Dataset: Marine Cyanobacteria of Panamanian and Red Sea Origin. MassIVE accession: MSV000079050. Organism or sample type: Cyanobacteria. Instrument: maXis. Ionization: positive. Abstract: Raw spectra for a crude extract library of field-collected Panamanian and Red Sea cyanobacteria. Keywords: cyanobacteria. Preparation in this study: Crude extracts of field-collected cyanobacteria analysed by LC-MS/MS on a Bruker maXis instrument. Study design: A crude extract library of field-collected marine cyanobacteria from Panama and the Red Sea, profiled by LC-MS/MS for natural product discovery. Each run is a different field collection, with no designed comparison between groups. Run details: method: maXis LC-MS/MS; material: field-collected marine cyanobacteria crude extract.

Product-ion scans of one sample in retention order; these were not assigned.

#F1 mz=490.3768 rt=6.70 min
large [> 33 %] | 178.111 359.214 365.146 383.160 401.169 406.173 419.177 437.187 442.188 488.367

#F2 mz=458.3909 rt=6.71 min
large [> 33 %] | 458.385
medium [8–33 %] | 116.071 236.150
small [≤ 8 %] | 158.080 162.055 185.173 237.128 347.163 380.316 414.261

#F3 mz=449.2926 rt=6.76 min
large [> 33 %] | 449.288
medium [8–33 %] | 211.157 338.122 419.178 446.382
small [≤ 8 %] | 337.160 349.254 401.166 403.193 447.389

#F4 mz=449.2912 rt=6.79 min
large [> 33 %] | 449.287
medium [8–33 %] | 283.844 352.027 437.194 446.385 447.389 447.736
small [≤ 8 %] | 145.105 365.151 383.147

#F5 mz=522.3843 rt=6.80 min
large [> 33 %] | 522.377
medium [8–33 %] | 236.148
small [≤ 8 %] | 144.099 184.078 237.153 238.152 247.173 271.114 500.045 520.317

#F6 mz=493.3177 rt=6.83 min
large [> 33 %] | 493.315
small [≤ 8 %] | 142.059 215.082 287.150 381.194 401.168 442.195 467.509 490.375 491.381

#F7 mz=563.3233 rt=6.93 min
large [> 33 %] | 563.317
medium [8–33 %] | 403.280
small [≤ 8 %] | 104.094 104.108 133.089 217.038 275.097 301.269 361.225 547.650

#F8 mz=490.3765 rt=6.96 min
large [> 33 %] | 401.166 442.195 490.371
medium [8–33 %] | 107.090 155.069 265.203 311.121 331.290 366.143 419.177

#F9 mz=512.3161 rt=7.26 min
large [> 33 %] | 257.248 313.270 331.284
medium [8–33 %] | 104.107 156.041 184.081 236.094 275.158 463.129 468.731

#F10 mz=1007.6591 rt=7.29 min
large [> 33 %] | 515.319 516.320
medium [8–33 %] | 517.322
small [≤ 8 %] | 432.271 518.966 564.717

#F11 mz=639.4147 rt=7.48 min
large [> 33 %] | 639.406
small [≤ 8 %] | 123.051 253.102 275.154 301.144 382.259 425.209 513.326 553.294 615.924

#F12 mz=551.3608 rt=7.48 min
large [> 33 %] | 548.389 551.353
medium [8–33 %] | 236.145 331.278 380.320 465.239 549.397
small [≤ 8 %] | 156.076 186.116 549.275

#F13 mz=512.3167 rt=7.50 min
large [> 33 %] | 313.273 331.284 332.285
medium [8–33 %] | 147.033 227.204 239.234 266.145 275.148 293.051 314.270

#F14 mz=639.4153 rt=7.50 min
large [> 33 %] | 178.129 320.260 324.099 512.819 541.652 636.411 637.398

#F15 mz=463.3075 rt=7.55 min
large [> 33 %] | 155.066 156.072 162.087 186.086 200.093 377.189 391.175 415.181 441.700 460.397

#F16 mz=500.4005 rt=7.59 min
large [> 33 %] | 236.149 500.394
medium [8–33 %] | 237.153 482.384
small [≤ 8 %] | 339.284 397.169 433.188 483.386 485.345 498.404

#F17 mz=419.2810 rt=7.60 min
large [> 33 %] | 419.277
small [≤ 8 %] | 177.009 236.062 293.137 374.144 398.114

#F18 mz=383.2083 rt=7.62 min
large [> 33 %] | 383.204
medium [8–33 %] | 341.227
small [≤ 8 %] | 171.013 310.319 314.141 365.281 381.128

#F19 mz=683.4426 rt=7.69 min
large [> 33 %] | 189.072 359.312 413.263 414.268 530.852 541.194 680.492 681.487

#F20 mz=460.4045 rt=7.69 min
large [> 33 %] | 315.183 460.398
medium [8–33 %] | 156.074 249.746 292.238 337.153 397.164 441.314 442.325 458.280

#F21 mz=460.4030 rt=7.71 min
large [> 33 %] | 460.399
medium [8–33 %] | 121.063 156.077 171.062 186.088 315.180 316.181 323.666 441.327 442.324

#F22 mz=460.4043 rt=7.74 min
large [> 33 %] | 460.398
medium [8–33 %] | 441.318
small [≤ 8 %] | 157.071 235.132 249.140 315.180 317.120 442.318 458.350 458.394

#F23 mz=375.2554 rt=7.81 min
large [> 33 %] | 375.251
small [≤ 8 %] | 119.089 123.079 187.146 197.130 249.118 279.128 285.232 313.202 352.725

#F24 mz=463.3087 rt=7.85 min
large [> 33 %] | 463.302
medium [8–33 %] | 460.401 461.401
small [≤ 8 %] | 127.035 156.075 186.085 199.096 215.091 337.162 377.192

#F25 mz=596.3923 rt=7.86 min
large [> 33 %] | 596.388
medium [8–33 %] | 233.140 253.104 300.168 344.086 361.163 439.391 487.195 499.335 594.438

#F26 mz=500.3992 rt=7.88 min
large [> 33 %] | 236.150 485.349 500.395
medium [8–33 %] | 104.107 121.064 144.102 237.151 359.209 483.402 486.352

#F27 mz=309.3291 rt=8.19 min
large [> 33 %] | 309.326
medium [8–33 %] | 292.157 307.188
small [≤ 8 %] | 133.103 307.307

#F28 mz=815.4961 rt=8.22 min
large [> 33 %] | 425.214
medium [8–33 %] | 365.197 425.264 426.220
small [≤ 8 %] | 427.213 733.058

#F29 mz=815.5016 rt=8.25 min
large [> 33 %] | 425.216
medium [8–33 %] | 281.137 365.193 366.195 426.220
small [≤ 8 %] | 412.313 413.267 427.223 652.839 794.806

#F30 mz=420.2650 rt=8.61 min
large [> 33 %] | 129.019 139.001 157.014 185.079 213.078 259.154 329.162 361.221
medium [8–33 %] | 269.141 273.096

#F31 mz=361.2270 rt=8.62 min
large [> 33 %] | 129.018 185.080
medium [8–33 %] | 111.004 139.005 157.013 186.088 225.042 259.152 273.138
small [≤ 8 %] | 189.165

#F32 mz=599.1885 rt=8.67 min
large [> 33 %] | 553.282 571.184 597.183 599.181
medium [8–33 %] | 482.143 497.160 498.160 569.190 573.185 597.270

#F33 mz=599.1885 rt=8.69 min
large [> 33 %] | 553.280 569.188 597.184 597.271 599.182
medium [8–33 %] | 497.163 499.161 551.181 571.185 573.185

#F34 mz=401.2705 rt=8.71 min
large [> 33 %] | 129.019 401.265
medium [8–33 %] | 111.009 130.020 139.002 185.081 213.073 259.155 273.099 399.303

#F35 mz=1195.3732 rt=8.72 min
large [> 33 %] | 597.184 598.188 599.178 601.179
medium [8–33 %] | 596.180 597.270 598.280 600.181 602.185
small [≤ 8 %] | 1195.369

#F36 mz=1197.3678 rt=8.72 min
large [> 33 %] | 597.181 598.186 599.180 601.177
medium [8–33 %] | 597.271 600.180 602.183
small [≤ 8 %] | 463.282 598.282 600.261

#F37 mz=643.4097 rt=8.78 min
large [> 33 %] | 341.179
medium [8–33 %] | 137.132 342.182 345.166 359.185 498.294 641.258
small [≤ 8 %] | 113.099 506.760 558.341

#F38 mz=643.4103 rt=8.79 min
large [> 33 %] | 341.178
medium [8–33 %] | 104.108 342.181
small [≤ 8 %] | 325.203 326.201 359.190 360.195 386.094 534.195 641.270

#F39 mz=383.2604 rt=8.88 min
large [> 33 %] | 383.255
medium [8–33 %] | 195.116
small [≤ 8 %] | 149.005 149.090 203.182 212.126 228.146 244.062 285.176 341.175

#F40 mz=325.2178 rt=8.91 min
large [> 33 %] | 325.214
small [≤ 8 %] | 119.020 133.099 147.116 180.099 195.093 265.140 322.698 323.158 323.203

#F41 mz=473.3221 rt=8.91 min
large [> 33 %] | 341.179
medium [8–33 %] | 121.099 181.124 194.113 202.119 203.066 303.230 342.184 393.247
small [≤ 8 %] | 291.247

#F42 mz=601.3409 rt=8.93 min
large [> 33 %] | 485.249 601.335
medium [8–33 %] | 131.084 161.131 175.148 365.208 366.213 425.230 486.257 487.260

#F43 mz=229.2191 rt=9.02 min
large [> 33 %] | 229.216
medium [8–33 %] | 103.074 111.080 111.116 115.111 167.142
small [≤ 8 %] | 97.067 132.100 145.121 174.076

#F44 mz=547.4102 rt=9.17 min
large [> 33 %] | 311.188 533.254
medium [8–33 %] | 293.178 312.193 329.200 460.221 463.224 476.264 479.270 545.371

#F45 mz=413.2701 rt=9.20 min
large [> 33 %] | 413.265
medium [8–33 %] | 311.185 319.685 410.710 411.328 411.374
small [≤ 8 %] | 102.995 118.964 235.168 393.281

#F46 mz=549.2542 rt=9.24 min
large [> 33 %] | 311.189 521.254 549.249
medium [8–33 %] | 293.181 312.185 329.201 421.239 448.220 493.252 533.276

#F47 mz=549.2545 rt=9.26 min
large [> 33 %] | 521.255 549.250
medium [8–33 %] | 293.180 311.189 329.198 492.210 493.254 494.270 522.255 533.279

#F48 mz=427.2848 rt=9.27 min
large [> 33 %] | 425.215 427.281
medium [8–33 %] | 425.306 425.384
small [≤ 8 %] | 105.068 159.117 181.112 223.143 424.383 425.454

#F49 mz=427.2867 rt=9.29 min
large [> 33 %] | 427.280
medium [8–33 %] | 425.219
small [≤ 8 %] | 105.071 141.134 215.180 225.152 281.137 300.193 425.298 425.378

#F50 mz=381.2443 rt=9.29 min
large [> 33 %] | 381.240
medium [8–33 %] | 183.098 293.183 311.189 312.184 330.208 339.187 364.316
small [≤ 8 %] | 329.203 363.297

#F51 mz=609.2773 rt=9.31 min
large [> 33 %] | 609.271
medium [8–33 %] | 325.276 463.205 477.218 485.230 504.247 550.260 559.234 591.256 606.480

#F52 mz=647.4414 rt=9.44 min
large [> 33 %] | 343.196 361.203
medium [8–33 %] | 327.223 344.198 347.186 362.208 647.447
small [≤ 8 %] | 107.985 277.176 365.262

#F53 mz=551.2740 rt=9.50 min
large [> 33 %] | 221.148 436.250 460.225 461.231 463.212 533.258 534.268 535.271 549.250 549.311

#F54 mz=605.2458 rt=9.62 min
large [> 33 %] | 500.218 501.228 529.223 531.234 603.221 605.241
medium [8–33 %] | 499.215 550.258 559.235 591.271

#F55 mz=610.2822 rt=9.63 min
large [> 33 %] | 559.236 610.275
medium [8–33 %] | 485.236 515.247 531.243 550.258 551.261 560.237 591.260 592.264

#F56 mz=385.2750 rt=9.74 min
large [> 33 %] | 385.270
medium [8–33 %] | 383.256 383.316
small [≤ 8 %] | 163.103 222.976 318.313 331.126 344.217 383.366

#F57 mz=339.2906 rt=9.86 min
large [> 33 %] | 339.287
medium [8–33 %] | 179.105 211.764 215.147 337.217
small [≤ 8 %] | 324.373 331.232

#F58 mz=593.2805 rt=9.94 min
large [> 33 %] | 533.254 593.276
medium [8–33 %] | 460.226 461.236 534.256 590.484 591.257 591.363
small [≤ 8 %] | 505.219 565.269

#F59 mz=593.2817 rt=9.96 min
large [> 33 %] | 593.276
medium [8–33 %] | 533.256 534.255
small [≤ 8 %] | 447.228 460.229 461.231 492.247 564.232 591.260 591.370

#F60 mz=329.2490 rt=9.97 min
large [> 33 %] | 105.070 313.256
medium [8–33 %] | 121.102 122.097 129.039 159.115 235.202 285.223 299.769 314.255
